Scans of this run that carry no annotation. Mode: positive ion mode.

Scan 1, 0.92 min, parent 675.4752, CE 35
strong (>30%): 89.059 123.035 133.086 172.812 177.111 187.867 307.979 325.948

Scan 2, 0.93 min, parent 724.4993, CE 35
strong (>30%): 89.060 98.991 113.012 123.058 221.140 673.218

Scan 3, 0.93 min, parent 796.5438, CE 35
strong (>30%): 227.200 796.546
medium (5-30%): 96.037 116.086 122.043 248.219 262.784 292.260 366.263 465.298 747.289 770.483

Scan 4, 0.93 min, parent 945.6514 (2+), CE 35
strong (>30%): 173.457 173.466
medium (5-30%): 158.188 201.476 331.236 345.958 368.848 861.458 1188.890 1258.388

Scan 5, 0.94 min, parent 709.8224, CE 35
strong (>30%): 81.954 89.060 97.891 117.091 133.086 179.805 191.247 206.216 272.213 275.263 332.038 414.333 459.107 468.821 496.270 544.529 608.395 664.458

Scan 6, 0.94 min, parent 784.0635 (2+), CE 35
strong (>30%): 173.456 173.466
medium (5-30%): 133.086 145.376 150.020 158.797 170.498 211.141 401.453 457.554 473.506 497.441 530.214 647.879 856.331 870.270 1030.719 1106.142

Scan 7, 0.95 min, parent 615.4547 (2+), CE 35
strong (>30%): 173.460
medium (5-30%): 115.748 126.050 133.086 133.828 135.291 138.343 142.529 144.020 146.945 150.022 171.956 217.164 291.282 462.165 686.260

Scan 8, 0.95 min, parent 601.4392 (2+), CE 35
strong (>30%): 173.463
medium (5-30%): 120.442 122.131 123.490 133.086 136.962 146.460 151.446 177.112 207.289 246.335 368.495 481.445 570.834 639.093 1106.422 1129.458 1183.137

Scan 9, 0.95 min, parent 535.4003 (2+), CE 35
strong (>30%): 133.086 147.356 173.460 177.112
medium (5-30%): 147.336 147.346 147.365 147.376 147.384 160.847 199.124 221.138 291.785 293.632 300.499 422.558 436.587 451.270

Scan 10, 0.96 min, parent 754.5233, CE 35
strong (>30%): 89.059 94.860 133.086 545.623

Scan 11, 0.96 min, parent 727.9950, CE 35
strong (>30%): 88.975 89.060 102.060 107.112 125.117 133.087 253.883 374.266 384.897 394.480 481.848 681.881

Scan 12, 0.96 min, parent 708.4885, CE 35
strong (>30%): 439.206 495.269 551.332 663.458 708.498
medium (5-30%): 89.060 142.960 177.113 227.201 266.746 455.962 579.343 606.540 607.393

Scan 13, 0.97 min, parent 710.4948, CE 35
strong (>30%): 89.060 133.087 198.101 235.084 275.788 292.989 439.778 642.703

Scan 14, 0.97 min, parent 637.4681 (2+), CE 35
strong (>30%): 173.456 173.466
medium (5-30%): 123.413 133.086 137.010 152.775 173.450 177.112 196.376 213.609 224.053 253.653 413.888 424.842 571.590 911.788 1111.543 1129.422

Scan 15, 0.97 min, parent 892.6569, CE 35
strong (>30%): 101.108 103.000 277.242 547.780 577.407

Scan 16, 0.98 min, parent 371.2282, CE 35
strong (>30%): 101.060 118.964 126.122 129.054 133.843 147.065 228.131 258.790

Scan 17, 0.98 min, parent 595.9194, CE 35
strong (>30%): 87.926 89.059 104.067 133.086 177.112 234.059 243.848 253.807 504.155

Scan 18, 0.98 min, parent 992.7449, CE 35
strong (>30%): 99.138 140.959 164.142 165.049 197.246 254.192 400.813 430.224 648.677

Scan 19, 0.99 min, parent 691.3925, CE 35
strong (>30%): 89.059 91.038 133.086 166.972 219.255 281.043 329.669 392.769 633.487

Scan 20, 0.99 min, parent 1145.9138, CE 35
strong (>30%): 122.960 124.077 203.041 220.842 285.190 348.351 433.690 482.851 571.335 588.353 707.722

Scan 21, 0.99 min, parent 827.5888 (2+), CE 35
strong (>30%): 173.461
medium (5-30%): 157.641 160.473 197.520 227.002 232.701 334.387 341.344 362.153 535.326 617.732 660.044 873.639 1046.487
weak (<5%): 136.372

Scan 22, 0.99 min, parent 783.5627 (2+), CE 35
strong (>30%): 173.458
medium (5-30%): 142.575 164.405 167.656 173.468 195.920 212.757 301.464 321.004 537.611 557.675 615.063 656.172 702.133 860.174 955.589 1240.875 1559.325

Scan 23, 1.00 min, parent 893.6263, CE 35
strong (>30%): 147.349 147.360 147.369 173.455 173.465
medium (5-30%): 106.408 107.203 121.550 134.192 147.276 147.339 147.379 184.246 207.610 208.244 211.627 331.352 426.411

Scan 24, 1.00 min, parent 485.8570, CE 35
strong (>30%): 84.117 87.044 89.059 133.086

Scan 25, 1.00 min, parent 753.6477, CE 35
strong (>30%): 98.994 110.880 133.086 134.978 204.261 241.099 326.008 476.685 584.411 589.541 626.340

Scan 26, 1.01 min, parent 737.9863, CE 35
strong (>30%): 118.136 139.126 176.166

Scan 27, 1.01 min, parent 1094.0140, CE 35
strong (>30%): 115.127 122.060 132.159 161.946 292.971 356.900 485.758 547.862 949.772

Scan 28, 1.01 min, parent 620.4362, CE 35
strong (>30%): 89.059 133.086 277.217 603.409 620.439
medium (5-30%): 121.065 287.763 414.492 464.950

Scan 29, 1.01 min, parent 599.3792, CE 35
strong (>30%): 89.060 114.953 125.883 133.086 160.878 243.890

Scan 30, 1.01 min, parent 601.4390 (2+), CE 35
strong (>30%): 133.085 173.463
medium (5-30%): 145.973 154.750 173.454 173.770 177.112 182.284 259.117 290.816 345.709 416.260 417.258 450.815 480.904 572.370 711.800 928.246

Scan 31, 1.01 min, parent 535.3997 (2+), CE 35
strong (>30%): 133.086 173.463
medium (5-30%): 102.067 122.376 126.361 136.660 141.368 149.452 177.112 195.874 221.138 267.627 305.011 482.112 487.059 517.897 782.062
weak (<5%): 136.726

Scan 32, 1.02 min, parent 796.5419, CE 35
strong (>30%): 227.200 291.819 463.795 469.307 561.542 796.543
medium (5-30%): 90.102 103.053 107.962 109.907 135.112 154.014 288.956

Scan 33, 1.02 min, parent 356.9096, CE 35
strong (>30%): 90.976 220.934 260.876 328.864
medium (5-30%): 66.042 70.046 70.964 115.113 203.100 222.153

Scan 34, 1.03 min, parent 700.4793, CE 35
strong (>30%): 89.060 133.087 177.113 553.638
medium (5-30%): 87.044 101.946 135.148 220.146 306.894 510.305

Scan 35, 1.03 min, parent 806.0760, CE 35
strong (>30%): 89.059 133.086 159.090 177.112 282.078 315.179 357.120 366.389 608.872

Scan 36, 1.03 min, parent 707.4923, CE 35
strong (>30%): 133.086 227.202 439.205 495.269 551.332 607.393 663.458
medium (5-30%): 89.060 101.922 111.135 143.818 270.073 383.144

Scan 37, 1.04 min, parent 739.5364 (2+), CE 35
strong (>30%): 147.358 173.462
medium (5-30%): 133.086 147.339 147.348 147.367 147.377 176.650 177.112 210.064 220.271 284.688 380.476 445.393 485.150 600.902 1165.240 1188.671

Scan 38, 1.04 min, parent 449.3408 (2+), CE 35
strong (>30%): 173.456 173.465
medium (5-30%): 111.371 121.856 122.365 122.371 124.681 136.736 152.045 154.053 155.676 208.300 235.925 247.866 281.334 301.186 415.467 605.365

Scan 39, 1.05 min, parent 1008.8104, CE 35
strong (>30%): 101.050 101.062 109.997 126.166 133.086 142.980 151.002 180.805 206.051 226.865 278.765 343.907 459.990 479.519 737.477

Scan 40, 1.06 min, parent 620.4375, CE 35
strong (>30%): 89.060 603.409 620.441
medium (5-30%): 117.996 133.086 169.803 209.868 272.765 277.216 277.831 449.682 476.534 511.588

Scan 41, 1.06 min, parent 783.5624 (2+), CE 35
strong (>30%): 173.456 173.465
medium (5-30%): 132.301 139.382 142.749 219.405 259.203 287.080 288.744 389.841 491.627 504.843 511.590 520.690 556.346 761.514 790.461

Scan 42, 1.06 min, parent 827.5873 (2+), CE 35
strong (>30%): 147.353 147.364 173.457 173.466
medium (5-30%): 147.343 147.373 147.383 206.659 212.502 212.603 238.160 321.992 716.394 891.588 1102.294 1420.054 1441.114 1611.379

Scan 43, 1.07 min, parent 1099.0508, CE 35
strong (>30%): 128.944 151.972 153.970 156.048 169.987 172.813 245.720 307.158 501.957 591.661 616.686 634.337

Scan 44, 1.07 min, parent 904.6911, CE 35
strong (>30%): 116.041 148.966 168.816 213.055 267.863 298.183 300.715 343.716 420.933 726.659

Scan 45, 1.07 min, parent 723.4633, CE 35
strong (>30%): 222.079 309.702 723.473
medium (5-30%): 89.992 150.945 325.927 361.865 519.976 521.138 651.211 677.958 709.534

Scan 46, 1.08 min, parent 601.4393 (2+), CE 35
strong (>30%): 133.086 173.455 173.465
medium (5-30%): 177.112 207.927 221.139 259.658 290.051 394.468 413.298 415.259 458.642 487.357 549.391 585.447 664.324 777.563 788.874

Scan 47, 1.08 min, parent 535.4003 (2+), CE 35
strong (>30%): 133.086 147.355 173.462
medium (5-30%): 147.335 147.346 147.365 147.375 147.384 177.112 199.125 232.672 258.861 266.156 313.558 314.361 317.309 337.854 478.170

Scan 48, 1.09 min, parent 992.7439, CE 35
strong (>30%): 98.978 101.083 106.947 114.853 114.997 124.129 141.857 203.981 335.823 370.085 385.403 584.255 847.049

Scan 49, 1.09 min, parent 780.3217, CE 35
strong (>30%): 105.925 109.112 120.922 161.011 194.066 310.068 624.977

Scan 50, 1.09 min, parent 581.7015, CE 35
strong (>30%): 89.059 209.794 381.377 383.058 398.822 453.285

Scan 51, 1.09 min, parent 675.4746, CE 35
strong (>30%): 89.059 122.065 133.085 225.876 366.405 452.438 587.463

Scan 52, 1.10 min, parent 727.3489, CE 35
strong (>30%): 89.060 133.086
medium (5-30%): 137.044 172.068 175.782 184.191 269.182

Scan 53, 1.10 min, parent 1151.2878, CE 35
strong (>30%): 120.156 214.771 240.879 395.435 438.199 462.552 490.394 513.457 598.441 692.283 876.312 914.813

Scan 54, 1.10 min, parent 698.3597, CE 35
strong (>30%): 81.083 88.091 149.050 154.817 399.158 416.795

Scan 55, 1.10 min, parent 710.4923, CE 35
strong (>30%): 87.044 89.060 123.833 165.821 166.972 177.113 184.198 344.332 349.031 415.234 542.243

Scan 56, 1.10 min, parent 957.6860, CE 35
strong (>30%): 122.902 128.124 145.925 155.164 165.174 219.858 227.960 297.290 298.839 304.270 316.117 326.885 666.425

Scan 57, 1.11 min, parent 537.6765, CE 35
strong (>30%): 89.059 128.977 129.100 133.086 159.079 225.227 358.052 392.771 420.185

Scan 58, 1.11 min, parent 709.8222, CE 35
strong (>30%): 89.060 133.087 141.076 142.162 150.957 236.937 390.336 607.171 664.460

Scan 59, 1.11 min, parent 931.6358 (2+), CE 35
strong (>30%): 173.459
medium (5-30%): 153.394 157.940 181.557 189.289 222.343 270.607 273.692 384.382 507.648 552.571 646.562 1000.085 1428.310

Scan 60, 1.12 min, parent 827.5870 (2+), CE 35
strong (>30%): 173.459
medium (5-30%): 139.789 145.483 150.474 151.647 167.162 173.331 258.108 365.267 520.346 684.981 716.682 879.780 976.757 986.899 1073.830

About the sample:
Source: Homo sapiens
Mass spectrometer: Obitrap ID-X Tribrid
Study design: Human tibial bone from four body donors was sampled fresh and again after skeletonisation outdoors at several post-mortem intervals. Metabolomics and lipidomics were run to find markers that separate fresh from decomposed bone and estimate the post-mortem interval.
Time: 2-10 days (fresh, pre-placement)
Decomposition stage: Fresh
Method: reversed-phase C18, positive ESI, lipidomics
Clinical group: deceased body donor
Material: tibial bone
Project: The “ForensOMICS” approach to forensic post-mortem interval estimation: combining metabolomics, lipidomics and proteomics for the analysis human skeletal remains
